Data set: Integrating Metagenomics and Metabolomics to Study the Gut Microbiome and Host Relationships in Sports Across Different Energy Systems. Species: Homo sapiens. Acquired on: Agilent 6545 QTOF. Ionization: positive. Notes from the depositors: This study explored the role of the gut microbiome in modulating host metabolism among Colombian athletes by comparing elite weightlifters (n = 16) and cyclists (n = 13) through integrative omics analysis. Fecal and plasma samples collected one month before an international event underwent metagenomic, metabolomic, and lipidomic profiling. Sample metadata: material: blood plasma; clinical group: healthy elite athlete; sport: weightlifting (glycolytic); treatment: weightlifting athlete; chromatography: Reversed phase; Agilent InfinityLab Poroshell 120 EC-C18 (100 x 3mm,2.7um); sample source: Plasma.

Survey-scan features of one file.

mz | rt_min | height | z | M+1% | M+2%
251.201 | 14.17 | 1.6e3 | - | - | -
150.026 | 14.17 | 1.5e3 | - | - | -
593.475 | 14.17 | 1.4e3 | - | - | -
137.132 | 14.17 | 1.2e3 | - | - | -
658.511 | 14.19 | 4.7e3 | - | - | -
251.046 | 14.19 | 4.5e3 | - | - | -
425.363 | 14.19 | 3.5e3 | - | - | -
574.395 | 14.19 | 2.3e3 | - | - | -
249.186 | 14.19 | 2.0e3 | - | - | -
415.321 | 14.19 | 1.7e3 | - | - | -
433.332 | 14.19 | 1.7e3 | - | - | -
477.342 | 14.19 | 1.7e3 | - | - | -
770.508 | 14.19 | 1.5e3 | - | - | -
807.642 | 14.19 | 1.3e3 | - | - | -
349.296 | 14.19 | 1.2e3 | - | - | -
335.295 | 14.21 | 8.2e3 | 1 | 30 | -
281.052 | 14.21 | 8.2e3 | - | - | -
297.083 | 14.21 | 8.0e3 | - | - | -
371.102 | 14.21 | 5.4e3 | - | - | -
225.043 | 14.21 | 5.0e3 | - | - | -
445.120 | 14.21 | 4.1e3 | - | - | -
207.032 | 14.21 | 4.1e3 | - | - | -
149.045 | 14.21 | 4.0e3 | - | - | -
352.340 | 14.21 | 3.4e3 | - | - | -
485.331 | 14.21 | 3.2e3 | - | - | -
575.396 | 14.21 | 2.7e3 | - | - | -
123.117 | 14.21 | 2.5e3 | - | - | -
485.388 | 14.21 | 2.3e3 | - | - | -
352.357 | 14.21 | 1.8e3 | - | - | -
141.114 | 14.21 | 1.2e3 | - | - | -
424.363 | 14.21 | 1.2e3 | - | - | -
374.304 | 14.22 | 7.7e3 | 1 | 39 | -
541.388 | 14.22 | 7.0e3 | - | - | -
519.404 | 14.22 | 3.9e3 | - | - | -
277.217 | 14.22 | 2.9e3 | - | - | -
521.422 | 14.22 | 2.8e3 | - | - | -
483.384 | 14.22 | 2.1e3 | - | - | -
798.599 | 14.22 | 2.1e3 | - | - | -
87.936 | 14.22 | 1.8e3 | - | - | -
298.366 | 14.22 | 1.8e3 | - | - | -
890.526 | 14.22 | 1.5e3 | - | - | -
689.560 | 14.22 | 1.5e3 | - | - | -
614.485 | 14.24 | 4.4e3 | 1 | 46 | -
495.366 | 14.24 | 2.6e3 | - | - | -
798.629 | 14.24 | 2.4e3 | - | - | -
718.580 | 14.24 | 2.0e3 | - | - | -
524.397 | 14.24 | 1.4e3 | - | - | -
400.249 | 14.26 | 5.3e3 | - | - | -
531.367 | 14.26 | 4.8e3 | 1 | 39 | -
557.382 | 14.26 | 3.8e3 | - | - | -
473.325 | 14.26 | 2.8e3 | - | - | -
205.123 | 14.26 | 2.5e3 | - | - | -
549.413 | 14.26 | 1.3e3 | - | - | -
865.490 | 14.26 | 1.3e3 | - | - | -
570.458 | 14.27 | 4.5e3 | 1 | 46 | -
314.270 | 14.27 | 4.2e3 | - | - | -
433.368 | 14.27 | 3.3e3 | - | - | -
530.368 | 14.27 | 2.1e3 | - | - | -
235.206 | 14.27 | 2.1e3 | - | - | -
102.955 | 14.27 | 1.7e3 | - | - | -
121.072 | 14.27 | 1.6e3 | - | - | -
62.929 | 14.27 | 1.6e3 | - | - | -
451.377 | 14.27 | 1.4e3 | - | - | -
339.272 | 14.27 | 1.4e3 | - | - | -
479.372 | 14.29 | 3.4e3 | - | - | -
523.340 | 14.29 | 3.2e3 | - | - | -
421.368 | 14.29 | 3.2e3 | - | - | -
812.542 | 14.29 | 1.5e3 | - | - | -
774.631 | 14.29 | 1.5e3 | - | - | -
346.009 | 14.29 | 1.3e3 | - | - | -
575.505 | 14.29 | 1.3e3 | - | - | -
509.381 | 14.31 | 8.9e3 | - | - | -
403.358 | 14.31 | 7.1e3 | 1 | 34 | -
387.311 | 14.31 | 6.2e3 | - | - | -
515.372 | 14.31 | 5.0e3 | 1 | 36 | -
475.378 | 14.31 | 4.4e3 | 1 | 37 | -
326.306 | 14.31 | 3.9e3 | - | - | -
754.573 | 14.31 | 3.5e3 | - | - | -
313.274 | 14.31 | 2.4e3 | - | - | -
423.347 | 14.31 | 1.8e3 | - | - | -
836.667 | 14.31 | 1.3e3 | - | - | -
787.663 | 14.32 | 6.4e3 | 1 | 47 | 18
526.432 | 14.32 | 4.8e3 | 1 | 40 | -
579.499 | 14.32 | 2.5e3 | - | - | -
922.463 | 14.32 | 1.5e3 | - | - | -
431.394 | 14.32 | 1.4e3 | - | - | -
863.514 | 14.32 | 1.4e3 | - | - | -
165.091 | 14.32 | 1.4e3 | - | - | -
798.612 | 14.34 | 2.4e3 | - | - | -
417.338 | 14.34 | 2.1e3 | - | - | -
864.509 | 14.34 | 1.7e3 | - | - | -
391.357 | 14.34 | 1.6e3 | - | - | -
435.347 | 14.36 | 5.0e3 | - | - | -
562.423 | 14.36 | 3.7e3 | 1 | 44 | -
57.935 | 14.36 | 3.6e3 | - | - | -
428.338 | 14.36 | 3.5e3 | - | - | -
482.405 | 14.36 | 3.5e3 | - | - | -
450.319 | 14.36 | 2.8e3 | - | - | -
521.422 | 14.36 | 1.8e3 | - | - | -
896.452 | 14.36 | 1.7e3 | - | - | -
742.616 | 14.36 | 1.7e3 | - | - | -
405.372 | 14.36 | 1.6e3 | - | - | -
550.412 | 14.36 | 1.5e3 | - | - | -
794.517 | 14.36 | 1.4e3 | - | - | -
486.343 | 14.36 | 1.3e3 | - | - | -
475.340 | 14.37 | 5.8e3 | 1 | 31 | -
617.475 | 14.37 | 2.4e3 | - | - | -
569.432 | 14.37 | 1.8e3 | - | - | -
743.610 | 14.37 | 1.5e3 | - | - | -
611.365 | 14.37 | 1.4e3 | - | - | -
291.232 | 14.37 | 1.3e3 | - | - | -
829.554 | 14.37 | 1.3e3 | - | - | -
363.311 | 14.37 | 1.3e3 | - | - | -
922.479 | 14.37 | 1.2e3 | - | - | -
461.324 | 14.39 | 6.1e3 | - | - | -
555.367 | 14.39 | 4.4e3 | 1 | 45 | -
728.587 | 14.39 | 2.9e3 | - | - | -
716.563 | 14.39 | 1.6e3 | - | - | -
502.327 | 14.39 | 1.3e3 | - | - | -
337.201 | 14.41 | 3.9e3 | - | - | -
797.589 | 14.41 | 3.6e3 | - | - | -
438.380 | 14.41 | 2.8e3 | - | - | -
147.080 | 14.41 | 2.4e3 | - | - | -
862.506 | 14.41 | 2.3e3 | - | - | -
619.535 | 14.41 | 1.9e3 | - | - | -
548.524 | 14.41 | 1.8e3 | - | - | -
597.510 | 14.41 | 1.8e3 | - | - | -
158.154 | 14.41 | 1.7e3 | - | - | -
618.481 | 14.41 | 1.6e3 | - | - | -
525.376 | 14.41 | 1.4e3 | - | - | -
872.549 | 14.41 | 1.3e3 | - | - | -
887.520 | 14.41 | 1.3e3 | - | - | -
849.554 | 14.41 | 1.2e3 | - | - | -
449.363 | 14.42 | 7.7e3 | - | - | -
431.353 | 14.42 | 4.7e3 | - | - | -
733.610 | 14.42 | 3.4e3 | - | - | -
568.428 | 14.42 | 3.1e3 | - | - | -
505.349 | 14.42 | 2.6e3 | - | - | -
195.122 | 14.42 | 2.2e3 | - | - | -
807.629 | 14.42 | 2.1e3 | - | - | -
778.573 | 14.42 | 2.0e3 | - | - | -
615.458 | 14.42 | 1.4e3 | - | - | -
568.478 | 14.42 | 1.3e3 | - | - | -
825.549 | 14.42 | 1.2e3 | - | - | -
507.367 | 14.44 | 8.2e3 | - | - | -
121.028 | 14.44 | 4.3e3 | - | - | -
505.330 | 14.44 | 2.9e3 | - | - | -
577.408 | 14.44 | 1.8e3 | - | - | -
833.645 | 14.44 | 1.6e3 | - | - | -
823.642 | 14.44 | 1.5e3 | - | - | -
789.559 | 14.44 | 1.5e3 | - | - | -
506.357 | 14.44 | 1.4e3 | - | - | -
349.295 | 14.44 | 1.4e3 | - | - | -
520.435 | 14.44 | 1.3e3 | - | - | -
420.215 | 14.45 | 7.2e3 | - | - | -
121.039 | 14.45 | 2.8e3 | - | - | -
921.457 | 14.45 | 1.8e3 | - | - | -
902.484 | 14.45 | 1.4e3 | - | - | -
755.600 | 14.45 | 1.4e3 | - | - | -
297.243 | 14.45 | 1.3e3 | - | - | -
560.404 | 14.45 | 1.2e3 | - | - | -
905.482 | 14.47 | 5.1e3 | - | - | -
587.513 | 14.47 | 2.4e3 | - | - | -
587.427 | 14.47 | 2.0e3 | - | - | -
717.552 | 14.47 | 1.6e3 | - | - | -
223.169 | 14.47 | 1.4e3 | - | - | -
503.410 | 14.47 | 1.4e3 | - | - | -
621.498 | 14.47 | 1.4e3 | - | - | -
887.505 | 14.47 | 1.3e3 | - | - | -
800.532 | 14.47 | 1.3e3 | - | - | -
437.347 | 14.47 | 1.3e3 | - | - | -
102.955 | 14.47 | 1.2e3 | - | - | -
716.518 | 14.49 | 6.2e3 | 1 | 33 | -
547.521 | 14.49 | 4.7e3 | - | - | -
479.335 | 14.49 | 3.0e3 | - | - | -
922.463 | 14.49 | 2.0e3 | - | - | -
719.539 | 14.49 | 1.8e3 | - | - | -
614.484 | 14.49 | 1.6e3 | - | - | -
825.563 | 14.49 | 1.5e3 | 1 | 79 | -
253.253 | 14.49 | 1.5e3 | - | - | -
485.357 | 14.49 | 1.5e3 | - | - | -
745.640 | 14.49 | 1.4e3 | - | - | -
854.464 | 14.49 | 1.4e3 | - | - | -
171.138 | 14.50 | 5.5e3 | - | - | -
299.259 | 14.50 | 3.0e3 | - | - | -
889.527 | 14.50 | 1.9e3 | - | - | -
448.350 | 14.50 | 1.8e3 | - | - | -
868.518 | 14.50 | 1.8e3 | - | - | -
96.938 | 14.50 | 1.7e3 | - | - | -
802.537 | 14.50 | 1.6e3 | - | - | -
153.128 | 14.52 | 6.3e3 | - | - | -
463.340 | 14.52 | 3.6e3 | - | - | -
135.117 | 14.52 | 2.7e3 | - | - | -
423.348 | 14.52 | 2.6e3 | - | - | -
337.329 | 14.52 | 2.6e3 | - | - | -
413.306 | 14.52 | 2.3e3 | - | - | -
494.392 | 14.52 | 2.2e3 | - | - | -
946.470 | 14.52 | 1.7e3 | - | - | -
848.648 | 14.52 | 1.4e3 | - | - | -
924.483 | 14.52 | 1.4e3 | - | - | -
797.590 | 14.54 | 3.9e3 | - | - | -
441.358 | 14.54 | 2.4e3 | - | - | -
405.338 | 14.54 | 2.4e3 | - | - | -
551.467 | 14.54 | 2.2e3 | - | - | -
565.410 | 14.54 | 2.2e3 | 2 | 82 | -
114.091 | 14.54 | 1.9e3 | - | - | -
533.457 | 14.54 | 1.8e3 | - | - | -
753.560 | 14.54 | 1.7e3 | - | - | -
319.300 | 14.54 | 1.6e3 | - | - | -
101.060 | 14.54 | 1.4e3 | - | - | -
493.352 | 14.55 | 6.2e3 | - | - | -
453.358 | 14.55 | 4.2e3 | - | - | -
85.942 | 14.55 | 4.0e3 | - | - | -
471.369 | 14.55 | 2.9e3 | - | - | -
885.500 | 14.55 | 2.2e3 | - | - | -
479.371 | 14.55 | 1.6e3 | - | - | -
751.565 | 14.55 | 1.6e3 | - | - | -
419.352 | 14.55 | 1.4e3 | - | - | -
897.460 | 14.55 | 1.2e3 | - | - | -
672.491 | 14.57 | 6.0e3 | 1 | 50 | -
766.532 | 14.57 | 3.9e3 | - | - | -
774.562 | 14.57 | 2.1e3 | - | - | -
764.521 | 14.57 | 1.9e3 | - | - | -
415.357 | 14.57 | 1.9e3 | - | - | -
431.393 | 14.57 | 1.4e3 | - | - | -
507.367 | 14.59 | 8.8e3 | 1 | 25 | -
904.478 | 14.59 | 6.7e3 | - | - | -
552.403 | 14.59 | 3.7e3 | - | - | -
433.368 | 14.59 | 3.5e3 | - | - | -
543.399 | 14.59 | 2.9e3 | - | - | -
391.357 | 14.59 | 2.3e3 | - | - | -
684.563 | 14.59 | 2.1e3 | - | - | -
888.519 | 14.59 | 1.9e3 | - | - | -
98.972 | 14.59 | 1.7e3 | - | - | -
866.520 | 14.59 | 1.3e3 | - | - | -
521.386 | 14.60 | 3.2e3 | - | - | -
920.454 | 14.60 | 2.5e3 | 1 | 73 | -
376.319 | 14.60 | 1.6e3 | - | - | -
861.501 | 14.60 | 1.6e3 | - | - | -
354.337 | 14.60 | 1.5e3 | - | - | -
764.601 | 14.60 | 1.4e3 | - | - | -
503.334 | 14.60 | 1.3e3 | - | - | -
787.661 | 14.62 | 7.7e3 | - | - | -
336.326 | 14.62 | 6.7e3 | - | - | -
417.337 | 14.62 | 3.7e3 | - | - | -
390.313 | 14.62 | 3.5e3 | - | - | -
577.408 | 14.62 | 3.2e3 | - | - | -
374.303 | 14.62 | 2.1e3 | - | - | -
184.088 | 14.62 | 1.8e3 | - | - | -
482.405 | 14.62 | 1.7e3 | - | - | -
628.464 | 14.64 | 7.5e3 | 1 | 47 | -
807.629 | 14.64 | 2.4e3 | - | - | -
633.471 | 14.64 | 1.9e3 | - | - | -
115.964 | 14.64 | 1.5e3 | - | - | -
529.351 | 14.64 | 1.5e3 | - | - | -
538.417 | 14.64 | 1.3e3 | - | - | -
754.616 | 14.64 | 1.3e3 | - | - | -
519.404 | 14.65 | 4.8e3 | - | - | -
520.408 | 14.65 | 2.8e3 | - | - | -
560.401 | 14.65 | 2.8e3 | - | - | -
678.553 | 14.65 | 2.2e3 | - | - | -
516.376 | 14.65 | 1.3e3 | - | - | -
135.044 | 14.67 | 5.9e3 | - | - | -
161.096 | 14.67 | 3.9e3 | - | - | -
116.972 | 14.67 | 3.8e3 | - | - | -
767.536 | 14.67 | 2.6e3 | - | - | -
788.349 | 14.67 | 2.0e3 | - | - | -
457.368 | 14.67 | 2.0e3 | - | - | -
740.560 | 14.67 | 1.7e3 | - | - | -
878.466 | 14.67 | 1.6e3 | - | - | -
512.414 | 14.67 | 1.5e3 | - | - | -
865.520 | 14.67 | 1.2e3 | - | - | -
531.366 | 14.69 | 8.9e3 | 1 | 31 | -
491.373 | 14.69 | 8.1e3 | - | - | -
121.072 | 14.69 | 2.0e3 | - | - | -
736.569 | 14.69 | 1.6e3 | - | - | -
429.337 | 14.69 | 1.3e3 | - | - | -
479.335 | 14.70 | 3.2e3 | - | - | -
556.443 | 14.70 | 1.6e3 | - | - | -
890.522 | 14.70 | 1.5e3 | - | - | -
502.397 | 14.70 | 1.3e3 | - | - | -
438.378 | 14.70 | 1.2e3 | - | - | -
820.584 | 14.72 | 4.5e3 | 1 | 51 | -
781.618 | 14.72 | 3.5e3 | - | - | -
640.538 | 14.72 | 3.2e3 | 1 | 38 | -
719.576 | 14.72 | 1.9e3 | - | - | -
858.495 | 14.72 | 1.7e3 | - | - | -
450.367 | 14.72 | 1.7e3 | - | - | -
863.509 | 14.72 | 1.5e3 | - | - | -
898.468 | 14.72 | 1.3e3 | - | - | -
797.589 | 14.74 | 5.0e3 | - | - | -
820.618 | 14.74 | 4.2e3 | - | - | -
755.578 | 14.74 | 2.9e3 | - | - | -
852.553 | 14.74 | 2.1e3 | - | - | -
141.113 | 14.74 | 1.6e3 | - | - | -
339.272 | 14.74 | 1.3e3 | - | - | -
776.521 | 14.75 | 2.1e3 | - | - | -
907.497 | 14.75 | 2.1e3 | - | - | -
719.538 | 14.75 | 1.8e3 | - | - | -
746.512 | 14.75 | 1.6e3 | - | - | -
429.374 | 14.77 | 4.6e3 | - | - | -
510.452 | 14.77 | 4.2e3 | - | - | -
770.511 | 14.77 | 2.1e3 | - | - | -
890.506 | 14.77 | 1.8e3 | - | - | -
824.644 | 14.77 | 1.7e3 | - | - | -
824.584 | 14.77 | 1.5e3 | - | - | -
393.320 | 14.77 | 1.4e3 | - | - | -
540.411 | 14.78 | 8.8e3 | 1 | 39 | -
503.409 | 14.78 | 7.8e3 | - | - | -
543.401 | 14.78 | 4.9e3 | - | - | -
435.384 | 14.78 | 2.4e3 | - | - | -
421.368 | 14.78 | 2.2e3 | - | - | -
800.668 | 14.78 | 1.8e3 | - | - | -
798.456 | 14.78 | 1.8e3 | - | - | -
864.485 | 14.78 | 1.7e3 | - | - | -
485.356 | 14.78 | 1.4e3 | - | - | -
543.430 | 14.78 | 1.4e3 | - | - | -
102.955 | 14.78 | 1.3e3 | - | - | -
834.711 | 14.78 | 1.3e3 | - | - | -
239.237 | 14.80 | 7.2e3 | - | - | -
465.218 | 14.80 | 3.8e3 | - | - | -
798.614 | 14.80 | 3.1e3 | - | - | -
378.298 | 14.80 | 2.7e3 | - | - | -
720.588 | 14.80 | 2.1e3 | - | - | -
773.653 | 14.80 | 1.7e3 | - | - | -
855.704 | 14.80 | 1.4e3 | - | - | -
478.352 | 14.80 | 1.2e3 | - | - | -
57.070 | 14.82 | 2.2e3 | - | - | -
728.557 | 14.82 | 1.7e3 | - | - | -
379.228 | 14.83 | 9.0e3 | - | - | -
797.452 | 14.83 | 2.7e3 | - | - | -
445.368 | 14.83 | 2.5e3 | - | - | -
822.596 | 14.83 | 2.3e3 | - | - | -
726.546 | 14.83 | 2.2e3 | - | - | -
820.607 | 14.85 | 4.6e3 | - | - | -
487.400 | 14.85 | 4.4e3 | - | - | -
153.128 | 14.85 | 2.8e3 | - | - | -
525.357 | 14.85 | 2.3e3 | - | - | -
458.348 | 14.85 | 2.1e3 | - | - | -
595.493 | 14.85 | 1.8e3 | - | - | -
420.320 | 14.85 | 1.7e3 | - | - | -
59.931 | 14.85 | 1.7e3 | - | - | -
618.481 | 14.85 | 1.4e3 | - | - | -
496.385 | 14.87 | 8.6e3 | - | - | -
250.087 | 14.87 | 4.8e3 | - | - | -
232.076 | 14.87 | 3.6e3 | - | - | -
299.259 | 14.87 | 3.0e3 | - | - | -
399.250 | 14.87 | 2.8e3 | - | - | -
886.504 | 14.87 | 1.9e3 | - | - | -
579.423 | 14.87 | 1.9e3 | - | - | -
758.221 | 14.87 | 1.8e3 | - | - | -
830.695 | 14.87 | 1.5e3 | - | - | -
119.086 | 14.88 | 2.8e3 | - | - | -
521.385 | 14.88 | 2.8e3 | - | - | -
717.559 | 14.88 | 2.4e3 | - | - | -
525.378 | 14.88 | 2.1e3 | - | - | -
628.376 | 14.88 | 2.1e3 | - | - | -
114.092 | 14.88 | 2.0e3 | - | - | -
147.117 | 14.88 | 1.2e3 | - | - | -
536.469 | 14.90 | 5.4e3 | - | - | -
414.432 | 14.90 | 3.6e3 | - | - | -
574.386 | 14.90 | 3.5e3 | - | - | -
249.186 | 14.90 | 2.8e3 | - | - | -
80.940 | 14.90 | 2.7e3 | - | - | -
505.350 | 14.90 | 2.5e3 | - | - | -
506.357 | 14.90 | 1.9e3 | - | - | -
886.518 | 14.90 | 1.4e3 | - | - | -
946.466 | 14.90 | 1.4e3 | - | - | -
473.363 | 14.92 | 7.4e3 | - | - | -
87.937 | 14.92 | 1.8e3 | - | - | -
777.572 | 14.92 | 1.5e3 | - | - | -
824.612 | 14.92 | 1.5e3 | - | - | -
457.366 | 14.92 | 1.4e3 | - | - | -
467.374 | 14.93 | 7.9e3 | - | - | -
516.375 | 14.93 | 1.8e3 | - | - | -
864.491 | 14.93 | 1.7e3 | - | - | -
207.175 | 14.93 | 1.4e3 | - | - | -
775.569 | 14.95 | 3.7e3 | - | - | -
627.535 | 14.95 | 1.8e3 | - | - | -
800.618 | 14.95 | 1.7e3 | - | - | -
861.501 | 14.95 | 1.6e3 | - | - | -
547.403 | 14.95 | 1.6e3 | - | - | -
780.694 | 14.95 | 1.5e3 | - | - | -
452.359 | 14.97 | 8.9e3 | 1 | 32 | -
788.668 | 14.97 | 5.1e3 | - | - | -
513.356 | 14.97 | 4.8e3 | - | - | -
766.533 | 14.97 | 4.6e3 | - | - | -
596.510 | 14.97 | 3.8e3 | - | - | -
407.336 | 14.97 | 3.3e3 | - | - | -
270.279 | 14.97 | 3.3e3 | - | - | -
184.089 | 14.97 | 1.9e3 | - | - | -
74.938 | 14.97 | 1.3e3 | - | - | -
559.398 | 14.98 | 6.3e3 | - | - | -
948.472 | 14.98 | 2.1e3 | - | - | -
854.462 | 14.98 | 1.7e3 | - | - | -
828.607 | 14.98 | 1.7e3 | - | - | -
932.505 | 15.00 | 3.3e3 | 1 | 69 | -
298.367 | 15.00 | 2.1e3 | - | - | -
775.635 | 15.00 | 1.7e3 | - | - | -
912.523 | 15.00 | 1.5e3 | - | - | -
